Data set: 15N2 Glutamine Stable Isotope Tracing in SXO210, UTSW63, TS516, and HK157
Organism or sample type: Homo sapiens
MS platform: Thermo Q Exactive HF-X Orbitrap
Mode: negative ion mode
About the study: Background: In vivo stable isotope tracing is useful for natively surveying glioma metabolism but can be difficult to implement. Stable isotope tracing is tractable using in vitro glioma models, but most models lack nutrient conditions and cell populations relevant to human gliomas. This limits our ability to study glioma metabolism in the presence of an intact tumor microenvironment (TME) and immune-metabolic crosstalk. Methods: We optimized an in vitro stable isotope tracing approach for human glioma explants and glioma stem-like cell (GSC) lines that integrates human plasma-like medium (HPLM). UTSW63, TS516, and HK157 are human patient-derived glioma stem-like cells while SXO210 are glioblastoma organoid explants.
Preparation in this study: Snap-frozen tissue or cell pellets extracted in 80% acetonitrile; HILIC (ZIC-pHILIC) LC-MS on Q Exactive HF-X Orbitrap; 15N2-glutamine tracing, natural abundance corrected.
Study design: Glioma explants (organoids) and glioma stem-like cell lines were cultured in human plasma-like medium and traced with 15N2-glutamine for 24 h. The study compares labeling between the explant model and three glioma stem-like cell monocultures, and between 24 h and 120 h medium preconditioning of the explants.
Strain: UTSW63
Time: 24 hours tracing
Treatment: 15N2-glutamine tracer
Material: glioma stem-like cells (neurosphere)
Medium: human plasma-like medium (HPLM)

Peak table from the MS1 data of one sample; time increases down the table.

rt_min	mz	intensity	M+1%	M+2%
8.13	177.034	6.5e4	-	-
8.13	351.037	6.0e4	-	-
8.13	185.056	5.5e4	-	-
8.13	76.521	5.3e4	-	-
8.13	367.052	4.9e4	-	-
8.13	101.079	4.9e4	-	-
8.13	140.071	4.4e4	-	-
8.13	489.142	4.0e4	-	-
8.15	102.056	5.0e5	-	-
8.15	350.040	2.2e5	-	-
8.15	225.019	2.0e5	-	-
8.15	284.098	1.8e5	-	-
8.15	245.077	1.8e5	-	-
8.15	161.994	1.1e5	-	-
8.15	213.018	9.4e4	-	-
8.15	116.928	9.2e4	-	-
8.15	132.923	9.0e4	-	-
8.15	126.019	7.3e4	-	-
8.15	318.022	7.0e4	-	-
8.15	289.063	6.7e4	-	-
8.15	410.050	6.1e4	-	-
8.15	230.032	6.1e4	-	-
8.15	215.045	5.3e4	-	-
8.15	367.011	5.0e4	-	-
8.15	139.975	4.4e4	-	-
8.15	156.993	4.3e4	-	-
8.17	329.055	4.4e5	-	-
8.17	366.014	2.5e5	-	-
8.17	195.051	1.6e5	-	-
8.17	125.001	8.2e4	-	-
8.17	635.142	5.3e4	-	-
8.17	236.105	4.0e4	-	-
8.19	131.082	5.2e5	-	-
8.19	351.093	7.3e4	-	-
8.19	185.081	5.3e4	-	-
8.19	210.065	4.5e4	-	-
8.21	87.045	5.7e5	-	-
8.21	535.049	1.6e5	-	-
8.21	383.083	1.1e5	-	-
8.21	497.093	9.7e4	-	-
